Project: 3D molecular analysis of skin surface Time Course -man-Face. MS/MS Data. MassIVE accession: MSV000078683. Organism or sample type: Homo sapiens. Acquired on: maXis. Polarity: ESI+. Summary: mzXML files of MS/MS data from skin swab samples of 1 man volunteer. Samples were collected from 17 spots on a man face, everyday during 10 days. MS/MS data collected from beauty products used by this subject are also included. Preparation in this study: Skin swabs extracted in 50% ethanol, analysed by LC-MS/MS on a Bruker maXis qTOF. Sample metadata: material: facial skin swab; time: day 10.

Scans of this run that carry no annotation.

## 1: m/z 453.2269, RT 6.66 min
119.0837/0.15
125.0958/0.19
165.0586/0.15
203.1695/0.19
275.8840/0.10
281.2421/0.19
288.1329/0.13
315.1951/0.14
316.0203/0.18
316.1866/0.13
317.1464/0.14
329.2000/0.20
341.2173/0.13
383.1838/0.24
387.0976/0.14
402.7648/0.50
409.3248/0.16
428.1353/0.15
450.3370/0.13
451.3071/0.16
451.3325/0.29
453.2268/1.00

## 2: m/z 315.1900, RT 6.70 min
82.0742/0.09
124.1139/0.11
128.9789/0.07
172.1733/0.11
176.9538/0.05
197.0015/0.08
219.0987/0.08
223.2098/0.11
247.0841/0.05
248.1678/0.17
257.0882/0.09
257.1506/0.10
259.1537/0.10
271.1660/0.08
291.1578/0.13
296.2057/0.09
310.6759/0.07
313.2126/0.15
313.2358/0.09
315.1899/1.00

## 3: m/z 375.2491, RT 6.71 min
128.0133/0.19
159.1194/0.14
162.1287/0.21
195.1176/0.15
195.1982/0.19
219.2077/0.21
265.1509/0.20
279.1966/0.23
289.2523/0.19
294.1745/0.14
297.2308/0.22
313.2104/0.18
315.1754/0.23
345.2292/0.23
352.1380/0.12
372.0841/0.05
372.2953/0.18
373.2098/0.14
373.2729/0.22
375.2507/1.00

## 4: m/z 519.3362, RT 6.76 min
119.0861/0.07
250.1788/0.12
254.0246/0.11
257.1524/0.08
271.1635/0.62
272.1722/0.07
285.1849/0.10
297.2964/0.07
301.1696/0.10
339.1768/0.09
353.1621/0.10
356.2400/0.08
375.0042/0.07
384.2840/0.07
385.1722/0.10
453.1613/0.08
475.3632/0.07
497.3610/0.08
507.5729/0.11
516.3634/0.14
517.3738/0.15
519.3360/1.00

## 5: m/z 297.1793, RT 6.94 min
79.0730/0.09
93.0670/0.08
123.0741/0.05
137.1328/0.13
141.0598/0.07
155.1404/0.07
169.9426/0.06
179.1770/0.07
180.1427/0.06
193.1572/0.07
194.0766/0.06
199.1670/0.06
204.1953/0.05
217.2029/0.09
227.0384/0.08
261.2184/0.06
263.2316/0.10
281.2502/0.14
282.6963/0.06
283.2590/0.06
293.9666/0.07
297.1803/1.00

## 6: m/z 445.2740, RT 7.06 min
149.0265/0.10
201.0166/0.08
207.9752/0.11
210.0152/0.07
283.1615/0.08
333.0720/0.08
335.8273/0.10
375.2198/0.11
376.3425/0.09
384.3266/0.08
388.1207/0.07
405.2523/0.10
415.2050/0.11
435.2484/0.09
441.8086/0.09
442.3844/0.28
443.1918/0.14
443.2530/0.12
443.3340/0.53
443.3977/0.29
443.7676/0.11
445.2792/1.00

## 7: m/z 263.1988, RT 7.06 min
125.0959/0.28
139.0388/0.20
166.8047/0.24
219.1695/0.24
261.1026/0.21
261.1283/0.23
261.2473/0.17
263.1974/1.00

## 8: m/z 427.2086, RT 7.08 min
142.9358/0.07
151.0936/0.06
220.9264/0.05
255.1551/0.07
259.1703/0.06
268.3107/0.07
279.1537/0.05
285.1781/0.06
289.1512/0.08
291.7052/0.06
310.7079/0.05
317.2017/0.09
318.1958/0.06
325.2977/0.06
329.1969/0.07
337.9829/0.07
355.2677/0.05
359.1912/0.07
385.2326/0.06
424.3230/0.06
425.2832/0.13
427.2077/1.00

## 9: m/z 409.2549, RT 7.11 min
135.0571/0.12
149.1288/0.12
216.1864/0.21
233.0822/0.18
273.2003/0.12
282.1180/0.15
285.1783/0.07
294.2878/0.12
298.1735/0.12
315.1856/0.14
325.2764/0.12
339.9362/0.11
341.1667/0.14
345.2336/0.15
353.1516/0.07
374.9968/0.11
383.3835/0.11
388.8391/0.10
391.3392/0.10
407.1181/0.12
407.3470/0.14
409.2549/1.00

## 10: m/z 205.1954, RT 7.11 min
93.0767/0.34
162.1214/0.04
174.1142/0.34
205.1981/1.00

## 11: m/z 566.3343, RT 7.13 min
211.7757/0.23
236.1306/0.22
256.2629/0.21
266.1375/0.27
285.1750/0.22
323.1906/0.24
338.2137/0.32
362.9314/0.43
427.2103/0.29
450.3245/0.21
497.3479/0.24
499.3517/0.31
500.7804/0.32
505.3337/0.24
518.9902/0.29
533.8445/0.25
542.9561/0.32
547.6501/0.32
562.8591/0.32
564.4255/0.27
564.4938/0.49
566.3326/1.00

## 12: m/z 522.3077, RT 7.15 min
145.1204/0.10
221.1454/0.05
246.1312/0.04
273.1476/0.07
315.2784/0.05
331.2297/0.04
373.2874/0.06
381.2081/0.06
414.7635/0.09
415.3718/0.05
461.1726/0.10
483.1917/0.06
505.4000/0.08
511.3106/0.08
519.2667/0.06
519.3323/0.04
519.3755/0.04
520.2967/0.04
520.8007/0.07
522.3112/1.00

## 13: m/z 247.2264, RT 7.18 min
111.1100/0.17
117.0942/0.09
145.1213/0.21
159.1197/0.20
163.1493/0.17
194.9205/0.22
227.8249/0.10
229.2159/1.00
230.1674/0.08
230.2210/0.60
231.8682/0.14
233.1519/0.07
247.2289/0.11

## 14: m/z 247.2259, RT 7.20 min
83.9712/0.14
101.0598/0.11
117.0403/0.12
117.0856/0.09
119.0709/0.12
131.8954/0.13
135.0501/0.08
149.0315/0.13
150.1342/0.10
173.1516/0.10
215.1107/0.13
229.2145/1.00
230.2185/0.11
230.8087/0.04
230.8963/0.05
245.1049/0.09
245.1922/0.09
245.2264/0.09
247.2265/0.19

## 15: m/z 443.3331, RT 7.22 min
127.1143/0.06
190.9232/0.07
264.1993/0.07
310.8554/0.04
311.1959/0.04
322.6970/0.05
330.7372/0.06
333.2249/0.06
337.2297/0.05
338.2136/0.05
342.4176/0.05
354.0459/0.07
369.1497/0.03
374.3032/0.05
374.3610/0.05
377.2704/0.04
379.1978/0.04
385.0922/0.04
396.9142/0.05
400.1843/0.04
441.2617/0.06
443.3364/1.00

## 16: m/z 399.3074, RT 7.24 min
129.0944/0.07
151.8238/0.05
199.0043/0.05
199.8418/0.06
219.9897/0.04
244.1649/0.05
247.8297/0.05
255.9188/0.05
261.1157/0.03
262.9295/0.04
283.1719/0.04
291.1753/0.06
309.1476/0.05
330.1548/0.04
342.3034/0.05
351.0116/0.05
395.1280/0.04
396.1533/0.04
397.1953/0.12
397.2528/0.04
397.2854/0.13
399.3075/1.00

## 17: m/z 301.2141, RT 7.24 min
76.9879/0.09
97.0625/0.27
117.0684/0.43
154.0615/0.04
169.1238/0.36
185.1295/0.17
203.1785/0.28
219.2141/0.21
235.1255/0.37
246.2280/0.34
272.2996/0.35
279.0441/0.32
283.1987/0.25
283.2633/0.56
284.2782/0.37
297.7668/0.16
299.1491/0.27
299.1973/0.71
299.2386/0.39
301.2185/1.00

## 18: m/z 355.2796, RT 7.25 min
127.0919/0.11
136.0141/0.11
139.1469/0.09
152.0744/0.25
157.1300/0.11
189.8330/0.10
211.1939/0.09
273.1049/0.07
282.2750/0.06
288.2078/0.10
295.2892/0.08
303.1807/0.09
305.2001/0.10
313.2887/0.08
315.2431/0.12
332.3089/0.08
335.1861/0.08
352.3291/0.12
353.1963/0.11
353.2631/0.07
353.3347/0.08
355.2795/1.00

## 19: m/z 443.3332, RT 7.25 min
149.0631/0.13
231.9956/0.08
237.7267/0.10
250.1663/0.13
262.1781/0.04
311.1292/0.05
324.0033/0.07
329.1935/0.06
333.2504/0.11
372.4188/0.11
377.2663/0.09
378.2703/0.13
379.2792/0.08
381.3363/0.09
406.2631/0.10
407.2867/0.09
409.8614/0.07
441.1818/0.08
441.2361/0.09
441.2863/0.06
441.3783/0.10
443.3372/1.00

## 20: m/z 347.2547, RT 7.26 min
137.0443/0.02
141.0338/0.04
141.9382/0.06
152.9568/0.07
171.9725/0.07
188.1285/0.03
208.8575/0.04
294.0215/0.04
309.1803/0.05
343.7853/0.04
344.3834/0.02
344.6753/0.04
345.0301/0.07
345.1943/0.05
345.2356/0.05
345.2852/0.04
347.2553/1.00

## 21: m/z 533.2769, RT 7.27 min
248.8710/0.12
271.2136/0.12
273.2332/0.11
342.8855/0.14
397.1972/0.16
405.1486/0.16
419.1543/0.12
419.2505/0.11
420.1435/0.12
429.2819/0.11
433.1556/0.39
434.4645/0.14
447.1577/0.15
448.1823/0.22
448.2455/0.13
449.2026/0.16
457.3462/0.57
500.3083/0.18
530.3140/0.11
531.3434/0.11
531.3889/0.15
533.2794/1.00

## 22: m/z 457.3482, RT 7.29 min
141.1117/0.14
203.2606/0.11
207.1666/0.24
246.1154/0.17
254.1070/0.17
296.1855/0.21
299.2005/0.21
348.2610/0.15
379.8411/0.16
397.1836/0.18
397.3423/0.19
409.3696/0.22
413.2769/0.16
421.2862/0.11
442.2606/0.17
447.8365/0.20
452.2487/0.24
455.2999/0.20
455.3376/0.21
455.3542/0.11
455.3702/0.15
457.3523/1.00

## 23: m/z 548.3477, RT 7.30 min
295.2682/0.44
307.2582/0.40
312.2041/0.39
341.2104/0.41
367.2704/0.46
389.2627/0.53
439.1353/0.60
458.3003/0.43
462.2799/0.39
472.3173/0.48
482.3226/0.49
509.2331/0.41
511.8324/0.48
513.8065/1.00
519.7653/0.40
528.9669/0.62
545.3496/0.63
545.4025/0.54
546.1323/0.45
546.3416/0.45
546.4092/0.39
546.5941/0.53

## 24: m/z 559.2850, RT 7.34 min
133.0202/0.07
142.9393/0.18
166.0912/0.07
177.0522/0.07
189.1400/0.07
195.0602/0.07
221.0774/0.07
241.2534/0.07
266.1765/0.08
284.1745/0.07
308.1489/0.13
439.3381/0.15
440.3235/0.07
455.3315/0.09
466.2601/0.07
479.3929/0.34
480.4016/0.13
481.4071/0.09
515.2698/0.07
521.4824/0.07
557.3289/0.07
559.2887/1.00

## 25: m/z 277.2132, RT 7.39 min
118.9884/0.08
124.9358/0.13
210.0817/0.09
223.9839/0.05
242.0020/0.09
243.2110/0.08
259.1767/0.13
273.1475/0.17
274.8541/0.09
277.2154/1.00

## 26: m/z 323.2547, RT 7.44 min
125.1272/0.06
139.1163/0.06
143.9847/0.05
153.1290/0.04
155.1329/0.03
161.8983/0.04
162.1289/0.04
165.0282/0.05
232.8845/0.04
247.1469/0.08
252.8649/0.05
255.2346/0.06
267.1155/0.06
277.2129/0.06
280.2121/0.06
282.2380/0.05
301.8918/0.04
321.1255/0.05
321.1719/0.04
321.2384/1.00
321.2954/0.08
323.2528/0.33

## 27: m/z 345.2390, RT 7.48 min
116.0132/0.06
146.9756/0.10
178.2217/0.03
204.0387/0.04
211.2109/0.08
227.2602/0.08
229.1273/0.05
240.2308/0.07
251.2374/0.07
266.0234/0.07
284.7176/0.10
287.1944/0.08
289.2152/0.06
295.2953/0.06
299.1762/0.06
305.2414/0.04
306.2088/0.09
307.2127/0.07
316.9659/0.07
343.1135/0.04
343.1802/0.07
345.2379/1.00

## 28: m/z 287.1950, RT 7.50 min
95.0824/0.06
108.8744/0.05
110.1053/0.05
181.1593/0.06
195.1846/0.04
202.1782/0.05
219.7860/0.08
225.2248/0.04
226.2216/0.17
227.2305/0.05
228.7632/0.05
239.2789/0.05
239.8426/0.04
243.2364/0.08
244.2348/0.20
245.2393/0.05
258.8052/0.05
261.2733/0.06
262.2480/0.04
262.2747/0.05
285.2249/0.06
287.1956/1.00

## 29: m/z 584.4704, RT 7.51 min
177.1103/0.22
232.0440/0.21
257.2801/0.19
265.1651/0.18
283.2656/0.24
284.8153/0.17
285.2730/0.18
299.2248/0.21
304.9254/0.21
306.3799/0.17
311.2414/0.17
371.2060/0.17
450.3041/0.18
464.3622/0.20
475.2809/0.17
513.7121/0.22
540.3757/0.17
567.4522/0.32
567.5242/0.23
568.4252/0.32
582.3226/0.31
584.4754/1.00

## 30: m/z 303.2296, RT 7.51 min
80.0031/0.19
97.0625/0.17
102.9938/0.24
107.0878/0.17
121.1059/0.21
135.1151/0.22
149.1312/0.21
217.7489/0.15
219.2110/0.19
220.2136/0.16
259.2408/0.15
263.1909/0.23
265.2156/0.15
265.2582/0.16
283.2657/0.18
285.2253/0.15
287.1849/0.17
288.2437/0.28
301.0212/0.17
301.1445/0.15
301.2318/0.20
303.2297/1.00

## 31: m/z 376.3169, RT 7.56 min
107.0895/0.15
152.9862/0.08
225.0425/0.11
265.2548/0.17
279.3099/0.04
280.2420/0.05
291.1852/0.16
293.8472/0.09
306.2926/0.13
306.8850/0.13
319.1917/0.09
341.0249/0.03
346.8992/0.11
372.9333/0.08
374.3029/0.08
376.3155/1.00

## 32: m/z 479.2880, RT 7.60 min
105.0663/0.23
149.8367/0.15
227.1973/0.21
274.7516/0.11
281.1089/0.03
283.2617/0.23
285.2620/0.22
345.2330/0.18
367.2970/0.17
458.8712/0.09
476.3267/0.30
476.7264/0.13
477.2610/0.13
479.2899/1.00

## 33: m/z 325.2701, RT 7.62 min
95.0823/0.05
113.0950/0.06
122.0450/0.06
141.1377/0.06
156.1584/0.06
165.1918/0.05
179.1716/0.05
219.2103/0.05
238.0519/0.06
241.7975/0.05
252.2417/0.06
272.9369/0.05
273.7694/0.08
278.2232/0.06
279.2267/0.05
280.1854/0.07
285.2822/0.06
302.9232/0.05
307.2024/0.05
311.2904/0.09
323.1974/0.05
325.2699/1.00

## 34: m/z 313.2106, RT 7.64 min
111.1163/0.10
135.1195/0.10
150.1440/0.03
161.1042/0.08
169.1212/0.08
189.1617/0.03
201.1748/0.08
211.1706/0.07
220.1284/0.04
225.1800/0.09
236.1336/0.05
249.2258/0.03
250.2197/0.06
251.2439/0.08
252.2292/0.07
267.2328/0.06
267.2620/0.09
272.2503/0.09
281.7000/0.05
311.2344/0.06
311.3116/0.08
313.2101/1.00

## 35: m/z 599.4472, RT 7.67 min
256.2340/0.09
301.2283/0.08
319.1972/0.20
320.1947/0.10
325.2090/0.11
326.2389/0.11
334.1664/0.09
337.1983/0.15
339.1255/0.09
341.2730/0.10
342.3217/0.08
355.2076/0.09
445.2963/0.09
461.1800/0.09
529.2798/0.18
529.3352/0.10
530.3229/0.08
567.8038/0.12
581.9575/0.09
596.3776/0.10
596.5234/0.10
599.4457/1.00

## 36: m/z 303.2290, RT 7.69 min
103.9088/0.23
121.1278/0.22
131.0374/0.07
186.1002/0.24
249.1442/0.19
279.1903/0.28
299.0458/0.22
301.1386/0.17
301.1662/0.05
301.2249/0.18
303.2328/1.00

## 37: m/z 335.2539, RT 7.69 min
104.9868/0.07
112.0245/0.03
150.9743/0.06
159.1222/0.07
212.2016/0.12
213.0171/0.07
215.9289/0.06
232.8876/0.07
273.8618/0.02
295.2205/0.07
315.2007/0.08
319.1884/0.07
333.2358/0.05
333.2794/0.05
335.2537/1.00

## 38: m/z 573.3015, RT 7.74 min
135.0478/0.11
142.9377/0.11
273.0949/0.12
293.2097/0.13
312.2570/0.14
313.2112/0.27
314.2139/0.16
315.2360/0.13
329.3884/0.12
330.2451/0.12
373.8451/0.16
374.2300/0.11
423.7861/0.11
437.1880/0.12
453.3496/0.11
529.2556/0.13
569.5344/0.12
570.0494/0.13
571.3094/0.12
571.3809/0.12
571.6663/0.18
573.3021/1.00

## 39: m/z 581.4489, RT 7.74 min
235.1254/0.19
249.1128/0.27
252.2703/0.21
265.1318/0.21
284.2781/0.29
301.2353/0.19
311.3538/0.20
313.2100/1.00
316.3324/0.24
325.2148/0.55
325.2726/0.21
328.2263/0.22
375.2471/0.19
436.3083/0.21
449.1481/0.22
485.9752/0.31
513.3603/0.18
517.3273/0.26
546.3419/0.23
563.5248/0.19
577.6014/0.24
579.3694/0.28

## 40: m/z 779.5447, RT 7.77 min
96.9292/0.16
221.1721/0.13
277.1489/0.16
311.2977/0.16
347.2667/0.14
423.3316/0.16
434.2446/0.15
598.9276/0.16
630.5264/0.18
643.1077/0.13
648.9860/0.14
659.1151/0.14
660.7205/0.16
682.5016/0.16
715.4230/0.13
721.9410/0.14
751.2131/0.20
776.4769/0.18
776.5268/0.13
776.5823/0.23
776.9317/0.16
779.5465/1.00

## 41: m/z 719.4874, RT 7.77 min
114.9483/0.24
221.1691/0.25
226.9550/0.29
269.1754/0.24
427.3048/0.32
449.1731/0.25
463.1151/0.25
543.3873/0.25
551.2937/0.24
610.7975/0.25
630.3765/0.36
648.4634/0.29
650.4115/0.30
654.3716/0.33
695.4522/0.34
715.4496/0.48
716.3909/0.54
716.4545/0.89
716.9037/0.25
717.9272/0.29
717.9645/0.30
719.4860/1.00

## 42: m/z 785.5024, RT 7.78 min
124.9113/0.16
132.9879/0.12
137.0955/0.13
218.9222/0.11
221.8948/0.15
308.8862/0.12
315.1546/0.11
399.2077/0.17
419.2544/0.18
430.9339/0.15
640.2134/0.12
649.4927/0.12
650.4208/0.16
653.1499/0.12
712.0409/0.17
717.4630/0.16
759.0610/0.19
765.8702/0.11
781.4369/0.13
781.7708/0.15
782.4498/0.12
785.5005/1.00

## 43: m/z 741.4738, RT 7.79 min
79.9942/0.22
203.9792/0.14
325.0787/0.22
381.3011/0.18
410.3166/0.14
470.8549/0.15
515.1746/0.19
575.3696/0.19
641.3621/0.17
659.4060/0.14
672.3688/0.18
672.9065/0.17
675.4430/0.18
693.4797/0.14
707.4332/0.19
736.7886/0.14
737.5018/0.15
737.9722/0.20
738.5213/0.26
739.3298/0.17
739.5355/0.15
741.4780/1.00

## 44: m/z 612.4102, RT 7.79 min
295.2649/0.16
301.2007/0.22
327.2786/0.16
349.2424/0.22
360.1612/0.27
361.2725/0.19
406.9451/0.21
497.3653/0.16
533.4211/0.16
537.3770/0.18
540.3062/0.15
545.3281/0.24
560.6510/0.19
576.7836/0.24
591.4302/0.17
597.9534/0.18
604.4145/0.21
609.5927/0.16
609.9219/0.18
610.3398/0.26
610.5611/0.17
612.4069/1.00

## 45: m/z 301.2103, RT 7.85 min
95.0921/0.07
104.0874/0.08
117.0727/0.10
118.0913/0.08
119.0874/0.10
126.1333/0.09
131.0820/0.14
161.0941/0.09
175.1557/0.07
175.9257/0.10
187.9156/0.07
240.2424/0.08
247.1752/0.09
257.2003/0.07
257.2469/0.12
258.2509/0.60
259.2556/0.13
275.2601/0.09
276.2547/0.13
293.3116/0.08
296.0246/0.09
301.2115/1.00

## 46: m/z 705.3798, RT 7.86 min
226.9468/0.03
239.0918/0.05
243.1179/0.04
283.1115/0.04
309.1460/0.03
319.1030/0.04
332.1793/0.04
351.2240/0.06
351.2874/0.03
364.9362/0.04
399.2809/0.04
421.2252/0.04
585.4274/0.15
586.4330/0.10
587.4388/0.10
603.4330/0.04
625.3244/0.03
625.5067/0.05
626.0114/0.04
701.4719/0.06
703.4902/0.09
705.3813/1.00

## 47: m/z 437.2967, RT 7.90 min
138.9851/0.07
200.8420/0.11
231.0539/0.11
243.1802/0.06
251.1370/0.09
261.8400/0.12
288.7557/0.14
288.8267/0.04
299.2009/0.06
301.2045/0.07
339.0819/0.07
352.3741/0.08
367.1261/0.09
391.2764/0.10
395.2351/0.11
399.2813/0.10
401.2723/0.05
435.2160/0.14
435.3137/0.11
437.2939/1.00

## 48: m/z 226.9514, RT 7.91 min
98.9620/0.37
101.0639/0.37
115.9663/0.41
131.0853/0.48
153.0455/0.13
156.8209/0.14
158.9660/1.00
160.0149/0.67
193.9355/0.40
201.1891/0.45
211.1246/0.52
225.1175/0.32

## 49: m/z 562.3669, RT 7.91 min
158.9717/0.45
235.0860/0.50
241.2103/0.36
265.2455/0.44
294.9507/0.50
335.2155/0.37
362.9171/0.40
429.2905/0.35
439.2361/0.47
496.0264/0.55
499.8814/0.54
513.3472/0.37
525.3303/0.36
527.8285/0.44
542.6178/0.44
559.1086/0.41
559.1382/0.38
559.9026/0.47
560.3595/0.56
560.3914/0.43
560.4191/1.00
562.3616/0.70

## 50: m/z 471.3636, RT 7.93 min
171.1123/0.07
218.0898/0.07
252.7353/0.08
295.2479/0.09
305.8507/0.07
327.2176/0.06
328.9985/0.09
406.3322/0.16
407.1983/0.03
407.3349/0.08
414.2611/0.08
422.0222/0.03
437.7979/0.07
468.3423/0.11
468.3854/0.10
468.8206/0.05
469.2559/0.06
469.2861/0.10
469.3163/0.06
469.7734/0.07
471.3655/1.00

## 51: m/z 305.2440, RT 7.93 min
96.0923/0.62
121.9177/0.49
135.0802/0.59
165.1225/0.33
193.9825/0.48
247.1252/0.61
270.1232/0.27
289.2528/0.52
292.1712/0.32
302.2899/0.22
305.2426/1.00

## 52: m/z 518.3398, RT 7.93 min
114.8715/0.29
158.9641/0.23
177.1077/0.22
179.0759/0.28
226.1278/0.16
233.9824/0.20
283.9696/0.20
307.1469/0.19
324.3186/0.18
381.2975/0.17
389.2866/0.22
441.3198/0.16
451.3523/0.22
456.3385/0.16
515.3273/0.19
515.3787/0.35
515.4866/0.21
515.7578/0.18
516.3318/0.21
516.3962/0.48
516.4360/0.18
518.3356/1.00

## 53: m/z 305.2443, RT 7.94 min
85.0011/0.02
109.0966/0.17
165.0869/0.12
177.0783/0.02
177.1180/0.12
180.9475/0.12
196.2118/0.04
197.8377/0.08
203.2576/0.17
235.1282/0.13
238.2452/0.09
259.2437/0.11
260.2123/0.13
271.2558/0.07
303.1586/0.10
305.2437/1.00

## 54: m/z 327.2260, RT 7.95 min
105.0764/0.05
125.0937/0.05
133.9374/0.07
140.1157/0.05
212.0737/0.07
221.2221/0.05
221.2517/0.05
237.2295/0.05
242.2649/0.05
247.2343/0.06
252.8077/0.07
253.2636/0.06
266.2522/0.10
269.0706/0.05
279.2226/0.06
284.8553/0.05
285.2652/0.05
299.2450/0.05
325.1610/0.05
325.2424/0.06
325.7031/0.05
327.2273/1.00

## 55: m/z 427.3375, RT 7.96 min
149.0338/0.18
226.9513/0.20
294.1712/0.18
299.2003/0.15
341.1771/0.13
411.1714/0.15
425.2291/0.19
425.2701/0.21
425.3191/0.23
427.3362/1.00

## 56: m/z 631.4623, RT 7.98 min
236.1089/0.12
243.0556/0.12
298.9939/0.15
299.8101/0.12
315.0626/0.11
327.2318/0.47
327.7827/0.11
328.2412/0.16
347.2440/0.11
362.9188/0.12
389.2115/0.11
463.2175/0.11
482.7947/0.12
587.3953/0.12
626.5090/0.14
628.4085/0.18
628.4734/0.11
628.5959/0.15
629.4257/0.19
629.4328/0.24
629.5685/0.12
631.4607/1.00

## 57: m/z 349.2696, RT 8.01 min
97.0626/0.02
154.0789/0.02
159.1073/0.02
184.1695/0.02
201.9266/0.02
206.8062/0.02
221.1279/0.02
224.2106/0.02
229.7850/0.02
247.7766/0.02
302.2798/0.03
306.2443/0.02
308.2488/0.02
326.2321/0.02
327.2286/0.04
330.0682/0.02
340.1530/0.03
340.2741/0.02
347.2588/0.12
347.2984/0.04
347.7159/0.02
349.2715/1.00

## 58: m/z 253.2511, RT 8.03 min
95.0883/0.49
97.1037/0.20
109.1007/0.49
111.1143/0.18
121.1038/0.32
125.1325/0.36
129.9893/0.23
137.1361/0.24
139.1121/0.17
151.1457/0.20
153.1268/0.23
191.1773/0.41
192.1850/0.17
205.1238/0.20
209.1910/1.00
210.1891/0.20
219.1405/0.17
235.2050/0.16
235.2464/0.21
251.0834/0.17
251.1270/0.20
253.2537/0.28

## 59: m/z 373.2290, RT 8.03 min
121.0337/0.19
140.0500/0.11
279.2704/0.10
301.2148/0.14
305.1865/0.16
329.2263/0.11
337.2081/0.12
341.3065/0.12
355.2681/0.09
355.3319/0.14
369.3374/0.11
370.3058/0.07
370.7310/0.05
371.1592/0.32
371.2579/0.11
371.3022/0.12
373.2299/1.00

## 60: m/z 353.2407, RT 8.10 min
135.0963/0.32
199.0602/0.32
210.0786/0.17
218.2335/0.32
257.2320/0.38
287.3431/0.32
310.2096/0.28
313.2882/0.27
314.2893/0.25
315.1508/0.42
315.2179/0.29
326.2638/0.25
331.2972/0.60
336.3162/0.29
337.9387/0.17
346.2321/0.40
349.3202/0.25
350.3402/0.38
351.2065/0.31
351.2461/0.16
351.2888/0.45
353.2389/1.00

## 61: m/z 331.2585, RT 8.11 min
199.1473/0.22
211.9377/0.20
265.9684/0.18
267.2293/0.17
289.1579/0.25
322.8719/0.10
329.1914/0.25
329.2402/0.20
329.7315/0.07
331.2600/1.00

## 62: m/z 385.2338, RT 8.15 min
130.0777/0.21
145.0974/0.17
266.7514/0.12
273.1739/0.19
285.2521/0.14
297.3342/0.12
315.2270/0.75
315.7309/0.06
317.2073/0.10
324.2612/0.15
327.2335/0.16
328.2336/0.14
330.0787/0.10
338.3328/0.37
365.2214/0.06
366.4167/0.11
368.7941/0.08
382.3241/0.10
383.2108/0.18
383.2726/0.21
383.2977/0.14
385.2348/1.00

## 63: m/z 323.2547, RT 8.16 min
169.1212/0.39
199.0997/0.34
261.9010/0.25
321.2448/0.35
321.2827/0.30
323.2536/1.00
